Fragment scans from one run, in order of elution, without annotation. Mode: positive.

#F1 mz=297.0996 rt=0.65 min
115.0379: 53; 122.0698: 430; 123.0685: 73; 131.0152: 89; 151.0081: 62; 166.0500: 64; 176.1144: 44; 177.1275: 58; 188.1147: 44; 189.1164: 95; 203.1396: 44; 206.1459: 62; 218.1086: 62; 230.0640: 64; 269.1118: 148; 286.0492: 47; 294.8917: 42; 297.0993: 999

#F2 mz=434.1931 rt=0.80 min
144.0127: 98; 174.0025: 64; 201.0667: 61; 226.0707: 61; 243.1113: 75; 246.9988: 64; 259.2081: 87; 266.1035: 90; 275.0266: 101; 310.0438: 87; 346.9737: 96; 372.8717: 84; 375.9712: 58; 388.7562: 70; 389.9547: 61; 396.0922: 72; 424.7755: 64; 434.1887: 999

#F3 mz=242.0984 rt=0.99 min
86.0929: 59; 91.0541: 50; 100.0765: 87; 117.9590: 78; 154.9435: 103; 157.9675: 50; 163.9984: 64; 173.0236: 103; 175.0844: 47; 181.9786: 59; 197.1258: 131; 222.0083: 70; 242.0985: 999

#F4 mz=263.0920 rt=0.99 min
132.8342: 49; 133.1033: 62; 134.0205: 47; 154.9492: 62; 163.0377: 39; 177.0840: 86; 192.0538: 64; 193.0231: 67; 199.0943: 59; 212.1028: 57; 222.0668: 49; 222.1459: 44; 226.8932: 72; 232.0766: 128; 247.0519: 42; 247.0890: 62; 263.0941: 999

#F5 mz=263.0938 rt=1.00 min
102.0575: 69; 132.8859: 32; 193.9760: 41; 195.9645: 49; 199.0934: 106; 204.0663: 99; 217.0527: 47; 222.0675: 95; 232.0788: 197; 244.1297: 35; 245.0848: 35; 258.0327: 51; 261.1294: 43; 263.0939: 999

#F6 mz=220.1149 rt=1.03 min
86.0956: 56; 90.0530: 286; 115.8653: 59; 116.0646: 76; 124.0721: 72; 125.9934: 72; 131.0666: 65; 132.1014: 119; 145.1214: 61; 149.0512: 78; 173.1228: 80; 184.0965: 152; 198.9573: 72; 201.1253: 61; 202.1078: 306; 214.9343: 76; 216.2586: 65; 220.1188: 999

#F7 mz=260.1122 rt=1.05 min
84.0414: 67; 132.1012: 146; 158.0938: 70; 171.0778: 73; 187.9175: 67; 191.1402: 79; 197.1294: 206; 198.1445: 76; 214.1025: 100; 214.1434: 115; 215.1068: 82; 215.1495: 134; 217.7589: 67; 225.1254: 115; 237.9549: 70; 238.9367: 82; 243.1314: 999; 258.2151: 82

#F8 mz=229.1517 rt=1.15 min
110.0999: 205; 159.9717: 171; 169.9276: 137; 176.9389: 144; 181.9488: 150; 186.9556: 999; 204.9637: 691; 205.9606: 185; 222.9653: 212; 224.2856: 192; 229.1535: 890

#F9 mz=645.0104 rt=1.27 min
115.0335: 425; 211.0059: 383; 290.8266: 361; 322.0515: 468; 365.7595: 552; 371.9100: 425; 440.7298: 404; 460.3376: 680; 497.1632: 404; 528.7094: 425; 554.3932: 425; 582.5843: 531; 598.1158: 404; 599.7386: 425; 603.0342: 829; 622.1798: 383; 641.5148: 531; 645.0146: 999

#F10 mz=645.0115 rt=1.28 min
216.9990: 488; 320.9747: 813; 323.0645: 744; 354.8529: 558; 377.0905: 627; 402.8405: 999; 413.2468: 558; 437.0812: 465; 475.8603: 534; 500.9918: 558; 503.7165: 511; 528.0953: 581; 530.4760: 836; 535.1087: 813; 555.4455: 697; 558.2286: 558; 584.0201: 534; 620.7667: 813

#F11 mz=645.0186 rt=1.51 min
82.0266: 209; 167.0223: 218; 384.7349: 191; 398.9469: 236; 411.8239: 336; 439.0599: 236; 458.1407: 182; 481.2964: 163; 528.5356: 227; 532.7236: 418; 584.0245: 182; 588.8077: 300; 598.9037: 182; 620.2523: 154; 624.6947: 172; 639.2421: 182; 641.4944: 263; 645.0144: 999

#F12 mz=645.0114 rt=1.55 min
251.0904: 279; 305.6674: 430; 327.2250: 290; 421.9200: 360; 447.9572: 244; 456.7268: 209; 470.8190: 372; 481.8288: 255; 525.9238: 290; 526.0832: 406; 535.6949: 255; 547.7440: 279; 558.9378: 244; 568.8720: 406; 577.4634: 372; 582.4763: 232; 598.7152: 232; 645.0114: 999

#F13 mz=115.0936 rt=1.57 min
96.0798: 348; 103.1119: 304; 115.0940: 999

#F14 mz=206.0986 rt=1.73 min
98.0163: 45; 98.0600: 36; 117.0556: 48; 118.0652: 179; 119.8749: 26; 121.1018: 36; 128.0616: 36; 143.0707: 30; 144.0784: 129; 146.0588: 287; 146.9576: 27; 159.0925: 105; 170.0601: 26; 187.0822: 39; 188.0704: 999; 189.0727: 162; 190.0733: 29

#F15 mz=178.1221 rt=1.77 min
86.0943: 71; 119.0507: 238; 128.9254: 60; 135.9254: 54; 136.9283: 54; 146.9582: 45; 152.9644: 57; 174.9815: 71; 178.1205: 999

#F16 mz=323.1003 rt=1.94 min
115.9599: 61; 132.0121: 64; 145.0203: 74; 149.0643: 61; 177.0899: 59; 197.9697: 64; 200.9243: 55; 207.0467: 53; 229.0170: 47; 233.0730: 221; 243.9732: 55; 251.0782: 272; 262.9806: 53; 276.7871: 62; 277.0325: 49; 277.0936: 999; 278.0946: 150; 310.1044: 55

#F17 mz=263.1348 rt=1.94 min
86.0951: 54; 159.0454: 30; 175.0336: 21; 179.1410: 22; 198.9559: 31; 203.0381: 33; 206.1423: 32; 209.0992: 25; 230.0746: 22; 245.0850: 22; 261.0732: 32; 261.1306: 999; 263.1386: 364

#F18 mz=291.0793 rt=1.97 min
131.8791: 63; 132.0853: 90; 169.9949: 68; 174.0013: 99; 177.0415: 99; 179.0012: 63; 183.1728: 85; 196.0544: 82; 197.0307: 85; 209.8853: 80; 219.0318: 78; 231.0778: 75; 264.2192: 95; 265.0877: 68; 285.0431: 61; 289.0871: 999; 289.1735: 68; 291.0809: 633

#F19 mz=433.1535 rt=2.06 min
110.0721: 391; 123.0778: 166; 124.0861: 591; 145.0298: 72; 168.9707: 72; 217.1174: 75; 221.1354: 159; 225.0209: 92; 235.2008: 70; 249.9485: 75; 263.1511: 72; 300.9703: 80; 334.1127: 75; 391.0212: 94; 410.8529: 70; 426.2331: 70; 431.2107: 84; 433.1491: 999

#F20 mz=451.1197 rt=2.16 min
142.0552: 82; 170.9957: 99; 189.1171: 72; 208.1034: 82; 254.1142: 69; 261.0272: 79; 266.1134: 69; 317.1646: 72; 331.1693: 82; 348.0811: 85; 360.7132: 76; 361.0247: 115; 376.0570: 82; 407.7712: 76; 411.0040: 66; 414.1127: 85; 449.2068: 256; 451.1215: 999

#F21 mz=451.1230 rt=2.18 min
102.0666: 49; 133.0973: 58; 149.0942: 36; 177.0453: 46; 186.9415: 42; 262.9603: 50; 291.9253: 35; 331.1585: 55; 347.1731: 41; 359.0366: 44; 369.8185: 94; 381.4650: 39; 391.1710: 52; 419.0887: 50; 431.0683: 46; 449.1947: 108; 449.4160: 53; 451.1209: 999

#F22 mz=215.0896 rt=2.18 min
125.0508: 63; 132.0903: 100; 141.9567: 100; 144.0796: 67; 149.9417: 146; 170.9103: 100; 187.0563: 87; 193.0408: 97; 215.0885: 999

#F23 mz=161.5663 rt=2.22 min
113.0351: 110; 116.0303: 77; 116.9704: 67; 117.0527: 134; 126.0416: 294; 135.0508: 230; 139.0508: 999; 140.0542: 70; 142.9831: 77; 146.0229: 87; 148.0556: 281

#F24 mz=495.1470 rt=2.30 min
101.0557: 58; 103.0526: 62; 183.8282: 51; 210.9500: 58; 215.0456: 51; 222.8880: 49; 226.0444: 55; 249.1538: 51; 257.0003: 53; 287.1087: 86; 291.9804: 51; 319.1123: 58; 349.2265: 57; 375.1990: 115; 388.2078: 64; 415.1965: 62; 493.1255: 84; 495.1495: 999

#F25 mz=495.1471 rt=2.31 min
142.9383: 119; 177.1628: 73; 237.0956: 68; 288.9910: 68; 357.2201: 95; 375.1989: 225; 376.1930: 99; 385.6704: 70; 388.6944: 92; 392.0955: 70; 406.3251: 80; 415.1936: 78; 417.1996: 70; 451.3377: 90; 467.2374: 82; 486.6875: 99; 493.1700: 141; 495.1454: 999

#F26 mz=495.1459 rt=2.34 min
109.0045: 31; 151.0339: 28; 190.9884: 29; 195.1182: 24; 221.1902: 27; 229.1273: 23; 265.1003: 29; 331.0835: 24; 360.0800: 23; 374.2197: 31; 375.1913: 115; 376.2015: 49; 424.8119: 29; 443.1925: 24; 451.0542: 26; 472.1067: 29; 493.1776: 43; 495.1484: 999

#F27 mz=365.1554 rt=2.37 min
305.1540: 126; 363.0904: 26; 363.1615: 999; 365.1576: 958

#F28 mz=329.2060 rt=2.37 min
89.0587: 917; 90.0625: 45; 107.0696: 36; 133.0849: 999; 134.0892: 89; 177.1111: 447; 178.1153: 34; 195.1209: 22; 221.1368: 99; 239.1495: 75; 240.1518: 24; 283.1736: 63; 284.1800: 22; 327.2008: 907; 329.2043: 30

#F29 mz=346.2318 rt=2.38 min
89.0589: 419; 90.0620: 33; 133.0852: 464; 134.0890: 37; 177.1117: 214; 178.1146: 35; 183.0773: 21; 221.1373: 53; 239.1492: 35; 283.1749: 45; 327.2010: 999; 328.2040: 353; 329.2073: 65; 344.2271: 57

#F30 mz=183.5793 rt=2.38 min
113.0338: 57; 113.9649: 74; 117.0346: 50; 118.9980: 58; 126.0460: 241; 137.0128: 36; 139.0514: 334; 141.0499: 66; 141.9519: 63; 142.9626: 42; 145.0164: 106; 148.0560: 71; 152.0584: 115; 159.9671: 168; 161.0646: 999; 162.9985: 45; 163.0247: 212; 181.0357: 53

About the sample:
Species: Homo sapiens
Mass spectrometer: maXis
Study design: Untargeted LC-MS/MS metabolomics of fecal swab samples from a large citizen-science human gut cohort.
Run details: material: feces; clinical group: healthy; extract: 90% ethanol, resuspended in 50% methanol
Project: AmericanGut3K dataset
MassIVE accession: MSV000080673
